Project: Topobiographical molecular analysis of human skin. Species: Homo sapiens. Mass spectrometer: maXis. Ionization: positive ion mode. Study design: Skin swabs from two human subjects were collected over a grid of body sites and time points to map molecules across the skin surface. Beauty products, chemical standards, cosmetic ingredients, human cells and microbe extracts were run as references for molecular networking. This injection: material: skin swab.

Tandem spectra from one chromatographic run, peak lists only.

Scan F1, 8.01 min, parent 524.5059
507.425 100
508.430 31
283.176 20
133.086 16
313.310 14
177.112 13
357.335 6
239.145 6
509.433 6
358.343 4
419.375 3
314.311 3
221.142 3
195.122 3
284.179 3
265.162 3
178.118 3
169.196 2

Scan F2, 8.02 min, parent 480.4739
463.400 100
464.407 34
239.149 27
133.086 22
177.110 10
313.309 9
465.411 9
240.152 7
357.332 7
466.415 4
221.136 4
358.340 4
151.095 3
269.279 3
130.084 3
195.119 3
239.120 3
134.092 3

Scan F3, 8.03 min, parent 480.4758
463.398 100
464.402 32
239.150 27
133.087 17
177.112 11
313.309 8
465.405 5
357.335 4
375.345 3
225.257 3
240.152 3
221.140 3
358.331 2
269.284 2
466.399 2

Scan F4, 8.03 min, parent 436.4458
419.372 100
195.123 53
420.377 23
133.087 18
155.180 7
177.110 7
313.308 7
415.086 5
269.285 5
421.374 5
97.103 5
107.076 5
357.338 4
141.166 4
311.185 4
95.080 4
390.832 4
107.964 4

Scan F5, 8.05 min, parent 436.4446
419.373 100
195.123 26
420.377 21
133.086 18
196.126 7
421.382 5
313.311 5
177.113 5
269.285 2
391.340 2
134.089 2

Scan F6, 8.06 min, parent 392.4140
151.095 100
375.347 91
376.346 45
133.087 35
99.117 14
313.313 13
377.346 11
155.179 9
107.070 9
390.321 9
289.306 8
110.101 7
127.079 7
175.140 7
269.285 7
108.074 7
152.099 7
183.214 7

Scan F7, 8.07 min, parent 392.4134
151.096 100
375.347 77
376.348 20
133.083 16
155.177 11
107.070 10
313.314 8
347.316 8
225.259 7
141.167 7
220.925 7
149.025 6
273.834 6
125.132 6
131.134 6
141.022 6
105.034 5
194.084 5

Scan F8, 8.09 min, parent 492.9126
484.344 100
484.850 49
214.151 37
481.872 36
482.373 34
482.871 29
174.156 28
490.891 25
485.348 24
231.195 23
485.854 22
115.110 21
117.093 19
173.151 18
212.179 16
233.175 13
359.767 11
368.768 10

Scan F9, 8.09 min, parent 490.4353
481.873 100
482.371 73
484.350 70
484.849 61
173.153 48
115.112 42
231.195 38
482.870 34
269.718 33
485.349 23
487.355 23
233.179 21
272.196 21
289.242 18
270.222 17
243.172 16
301.216 16
117.092 15

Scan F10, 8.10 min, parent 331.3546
149.059 100
105.033 23
150.061 15
106.042 6
163.109 5
209.116 5
107.968 4
83.050 4
277.210 4
308.916 4
141.168 4

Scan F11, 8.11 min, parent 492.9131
484.352 100
484.849 74
173.154 69
481.870 64
482.375 43
115.113 39
214.155 31
490.882 30
301.213 29
485.354 28
491.397 23
185.133 22
482.882 22
233.173 21
270.218 19
117.092 19
272.697 18
298.740 17

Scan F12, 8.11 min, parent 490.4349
484.345 100
481.872 92
482.373 87
173.154 44
484.855 36
115.111 32
231.194 30
214.158 28
482.879 28
243.176 26
485.353 20
117.090 16
337.094 16
387.270 15
289.258 12
301.725 11
397.780 11
301.219 10

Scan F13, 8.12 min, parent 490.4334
481.872 100
484.349 70
173.152 45
482.370 42
243.180 40
484.850 38
231.200 21
272.199 20
485.352 19
174.155 19
269.721 17
233.177 14
298.746 12
299.251 12
482.878 12
214.154 12
185.131 12
117.092 11

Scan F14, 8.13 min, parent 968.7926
964.738 100
965.740 75
365.136 61
234.177 32
291.020 32
291.182 32
952.595 31
389.139 30
965.000 30
174.152 28
284.816 28
344.225 28
704.977 28
948.831 28
251.027 27
507.365 27
949.547 27
966.879 25

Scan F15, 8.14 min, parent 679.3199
365.137 100
337.105 59
366.139 26
338.109 20
367.145 4
677.484 3
339.112 3
205.114 2
415.803 2
336.186 2

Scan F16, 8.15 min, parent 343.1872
163.076 100
105.035 29
164.079 15
106.037 14
290.694 8
292.181 8
303.122 7
341.265 6
165.078 6
107.037 6
163.028 6
302.223 5
327.113 5

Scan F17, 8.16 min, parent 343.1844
163.076 100
105.033 37
164.076 15
341.265 5
106.040 5
200.180 5
214.900 4
327.218 4
163.028 4
325.214 4
162.840 4
165.078 4
217.080 4
341.396 3

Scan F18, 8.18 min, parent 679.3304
365.137 100
337.106 50
366.140 26
338.108 13
367.142 3
177.114 3
339.110 3
247.083 2
243.152 2
221.135 2
204.144 2
293.167 2

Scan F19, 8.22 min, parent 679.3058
365.135 100
337.105 57
366.138 20
338.108 13
367.142 6
340.114 4
244.104 2
265.162 2
146.107 2
335.185 2

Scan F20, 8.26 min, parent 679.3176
365.136 100
337.105 51
366.140 28
338.107 11
367.144 5

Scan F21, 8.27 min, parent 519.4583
510.891 100
511.397 92
173.153 48
513.373 47
513.871 32
511.893 31
175.133 29
269.721 25
115.114 18
233.175 14
241.202 13
231.195 13
270.224 12
272.195 11
328.755 11
301.215 11
301.723 11
512.389 11

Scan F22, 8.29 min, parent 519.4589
510.891 100
511.394 66
173.153 65
513.371 56
511.895 24
513.871 23
233.172 21
214.154 19
115.111 19
241.205 14
298.738 14
269.719 14
231.197 13
327.765 12
243.176 11
175.132 10
514.367 10
270.221 9

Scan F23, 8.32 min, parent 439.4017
95.085 100
106.072 94
239.160 94
121.106 87
107.088 78
195.121 78
422.348 78
108.098 75
123.115 75
149.092 75
421.348 72
112.093 69
145.100 69
261.108 69
147.118 66
403.310 66
121.065 63
151.105 63

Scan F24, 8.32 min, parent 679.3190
365.135 100
337.106 37
366.137 19
338.108 12

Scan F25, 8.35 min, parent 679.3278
365.136 100
337.106 53
366.140 17
338.109 12
367.139 3

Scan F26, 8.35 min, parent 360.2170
163.075 100
105.033 30
164.080 14
165.083 4
106.036 3
166.086 3
178.968 3
236.991 3
177.019 2
191.173 2
271.932 2
154.103 2
343.263 2

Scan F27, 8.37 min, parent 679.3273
365.136 100
337.106 53
366.137 25
338.109 13
367.139 7
155.129 2
191.938 2

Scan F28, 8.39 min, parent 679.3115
365.135 100
337.106 48
366.139 36
367.142 8
338.108 6
339.109 4

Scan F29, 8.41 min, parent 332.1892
149.059 100
105.035 33
150.061 27
308.874 7
184.885 6
151.066 6
151.095 5
183.101 5
206.000 5
252.165 5
315.160 5

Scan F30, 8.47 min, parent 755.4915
365.135 100
366.136 37
233.170 8
367.145 6
243.182 6
359.273 5
501.671 5
112.051 5
269.717 5
325.156 5
705.552 5
175.135 5
214.149 5
385.098 5
327.767 5
322.952 4
337.118 4
139.108 4

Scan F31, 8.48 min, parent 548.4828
539.912 100
540.414 65
173.153 51
540.914 38
542.889 31
542.394 30
117.093 22
115.111 20
269.719 20
231.195 20
243.177 15
116.113 15
270.220 15
357.285 14
251.189 12
298.740 11
299.244 11
272.190 11

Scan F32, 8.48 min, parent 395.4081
119.085 100
255.209 92
159.114 91
133.100 73
145.101 62
177.162 58
275.271 52
377.335 52
213.168 50
241.199 48
269.224 47
289.289 47
115.053 45
147.117 45
219.212 44
145.124 41
117.064 39
282.846 38

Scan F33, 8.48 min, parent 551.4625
548.927 100
548.427 82
540.416 67
549.431 64
539.913 64
542.391 60
542.891 44
173.154 43
115.112 34
231.197 31
269.722 30
117.092 28
298.738 28
540.924 28
243.177 23
233.173 19
272.196 19
232.196 18

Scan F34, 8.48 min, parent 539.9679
173.153 100
115.111 73
241.199 54
231.195 41
327.764 34
298.738 32
117.091 28
272.195 27
289.241 27
427.309 27
251.179 25
347.283 25
393.812 23
365.294 22
174.161 21
538.429 21
290.237 19
109.101 19

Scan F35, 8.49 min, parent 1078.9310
1062.800 100
238.929 96
722.435 86
213.085 79
290.243 79
338.103 75
420.854 75
633.354 75
117.092 71
346.782 71
431.876 71
839.042 71
1061.803 71
174.158 68
191.170 68
231.188 68
235.194 68
308.259 68

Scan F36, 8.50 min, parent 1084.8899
1080.842 100
1081.806 61
1079.833 53
1082.835 45
115.109 39
173.154 38
366.134 38
321.082 34
513.213 34
769.845 34
1051.654 33
308.246 31
483.934 31
133.058 30
235.127 30
246.202 30
365.135 30
434.682 30

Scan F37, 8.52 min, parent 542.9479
173.154 100
540.411 90
231.195 54
539.912 50
115.112 47
269.719 44
298.737 37
174.155 32
347.285 29
233.176 28
541.412 27
243.177 24
272.195 22
289.239 21
540.917 21
270.222 19
185.136 18
117.091 17

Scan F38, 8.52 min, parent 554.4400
551.406 100
551.907 85
550.905 71
542.389 41
552.406 41
543.396 23
542.897 23
552.914 17
173.155 17
273.198 11
301.723 11
115.112 10
214.155 10
231.192 9
552.862 9
185.135 9
243.176 8
544.399 7

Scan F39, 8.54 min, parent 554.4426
551.406 100
551.907 67
550.903 41
542.889 34
552.413 20
543.397 17
542.389 12
173.155 10
552.909 10
272.196 10
115.109 9
174.157 8
301.216 8
214.154 8
301.718 8
185.134 7
231.195 7
330.741 7

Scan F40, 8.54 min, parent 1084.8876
1080.804 100
1081.819 90
1082.753 65
1082.848 56
115.115 54
637.444 54
1080.906 54
728.775 52
191.167 48
207.134 48
1079.841 48
1081.168 48
242.913 46
1081.295 46
173.157 44
365.135 44
661.060 44
119.082 42

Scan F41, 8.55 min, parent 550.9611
548.425 100
548.926 70
539.912 68
540.415 67
173.154 45
542.891 42
549.430 36
542.390 33
540.912 27
543.391 22
231.196 21
115.112 19
243.177 19
269.719 18
298.741 18
272.700 12
174.158 12
214.154 11

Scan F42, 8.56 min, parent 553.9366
550.904 100
551.405 87
542.388 40
551.904 35
542.891 33
231.194 15
272.200 14
543.394 14
115.114 11
552.400 10
301.214 10
291.211 10
233.175 9
544.388 9
173.154 8
273.699 7
337.108 7
111.043 6

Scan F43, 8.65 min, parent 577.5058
568.936 100
337.107 60
365.136 42
569.436 40
571.414 37
173.154 31
243.173 24
338.101 23
231.199 21
115.111 21
572.422 20
289.236 19
269.714 18
575.414 17
174.157 16
569.946 16
298.742 14
261.109 13

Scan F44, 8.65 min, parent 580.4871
577.443 100
578.448 93
577.952 76
568.936 61
115.112 42
569.439 40
269.717 34
117.088 32
173.152 32
569.936 28
571.409 26
571.909 25
272.199 23
298.745 22
214.153 20
233.171 20
365.125 20
291.211 19

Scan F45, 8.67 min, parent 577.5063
568.937 100
569.435 60
571.411 30
569.936 25
173.152 24
337.107 22
365.139 20
231.195 19
571.911 16
115.111 14
289.238 13
298.743 12
570.439 12
174.158 10
338.106 10
572.424 10
261.111 10
233.173 10

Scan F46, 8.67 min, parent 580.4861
577.950 100
577.446 77
578.453 62
569.437 60
568.931 56
571.412 32
578.949 27
173.153 24
571.920 17
115.111 14
231.196 13
301.221 13
298.739 13
569.934 12
572.405 11
214.155 10
289.235 10
570.445 10

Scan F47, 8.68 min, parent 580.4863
577.948 100
577.447 77
569.434 66
578.448 55
568.935 40
173.153 32
571.913 22
571.409 22
569.936 20
115.111 17
578.952 15
231.195 15
272.196 12
269.718 11
233.173 10
243.177 10
298.743 9
330.240 9

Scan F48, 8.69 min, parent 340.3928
338.106 100
163.076 47
105.033 15
170.961 7
183.004 6
167.107 5
316.090 5
254.881 5
279.708 5

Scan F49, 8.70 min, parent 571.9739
173.152 100
569.432 84
568.936 51
569.938 45
115.111 41
233.177 37
174.156 36
214.156 36
272.197 35
298.740 30
117.090 28
270.222 26
365.140 26
261.107 23
269.720 22
347.279 21
175.129 21
231.194 21

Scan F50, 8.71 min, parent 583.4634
580.929 100
580.425 87
579.925 74
581.426 28
571.414 26
572.413 13
571.917 12
173.155 10
572.909 9
214.154 8
231.197 8
272.201 8
243.178 7
581.927 7
272.698 6
371.246 6
117.093 5
301.218 5

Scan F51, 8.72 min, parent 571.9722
569.434 100
173.153 85
568.935 83
231.196 61
115.111 42
233.174 36
117.091 33
243.175 33
301.218 31
214.154 30
569.937 30
337.104 27
298.737 26
269.720 25
270.220 22
570.439 21
347.279 19
365.135 19

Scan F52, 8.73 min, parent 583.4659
580.428 100
580.930 82
579.925 60
581.428 21
571.914 18
243.176 10
572.910 10
214.154 9
571.411 9
572.411 8
115.112 7
173.152 6
301.219 6
581.930 5
272.200 5
174.158 5
185.133 4
231.194 4

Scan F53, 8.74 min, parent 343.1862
163.076 100
105.032 29
164.081 13
341.274 12
301.142 8
297.057 7
104.927 7
161.974 6
162.936 6
311.238 6
340.110 6
127.894 6
107.964 5
327.218 5
106.036 5
150.012 5
261.109 5
177.109 5

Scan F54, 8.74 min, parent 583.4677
580.426 100
579.925 65
580.929 45
581.429 31
243.175 17
214.155 13
571.912 13
572.419 7
115.114 7
301.723 6
571.411 6
337.108 5
272.696 5
173.153 5
175.133 4
572.909 4
581.888 4
366.133 4

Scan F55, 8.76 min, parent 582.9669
580.425 100
579.925 79
580.927 49
571.913 25
581.424 15
571.404 14
214.154 9
233.172 9
301.210 8
173.150 6
301.716 5
272.699 5
572.415 5
338.103 5
387.274 5
117.092 4
369.258 4
115.112 4

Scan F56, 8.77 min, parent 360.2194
163.075 100
105.033 37
164.078 14
106.036 7
299.075 3
107.968 3
277.942 3
165.136 2
141.114 2
158.956 2
165.078 2
222.130 2
129.984 2
163.018 2

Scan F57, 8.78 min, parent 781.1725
365.136 100
117.091 32
115.112 18
175.129 16
173.153 14
283.262 13
366.141 13
337.106 13
666.269 12
233.174 12
779.606 12
443.313 12
108.082 9
751.857 9
775.532 9
269.724 9
778.077 9
115.075 8

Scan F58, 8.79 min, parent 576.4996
568.935 100
569.435 97
173.153 49
571.409 47
337.103 43
569.939 42
233.172 29
231.190 23
327.762 23
269.717 20
366.141 19
560.505 19
298.750 18
365.135 18
115.112 18
117.090 17
232.194 15
289.238 15

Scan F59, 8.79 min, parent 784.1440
365.136 100
781.091 53
781.590 36
782.084 34
780.587 26
366.140 21
337.101 20
175.130 17
367.141 13
173.155 12
782.592 12
365.233 11
117.091 9
485.365 8
241.202 7
561.413 7
227.121 7
369.142 7

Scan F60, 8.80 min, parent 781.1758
365.137 100
366.141 22
337.103 19
231.196 17
173.153 15
115.112 14
117.091 13
175.132 12
621.423 11
108.092 10
176.139 9
133.091 9
345.284 9
214.958 8
471.277 8
772.591 8
447.290 7
602.405 7
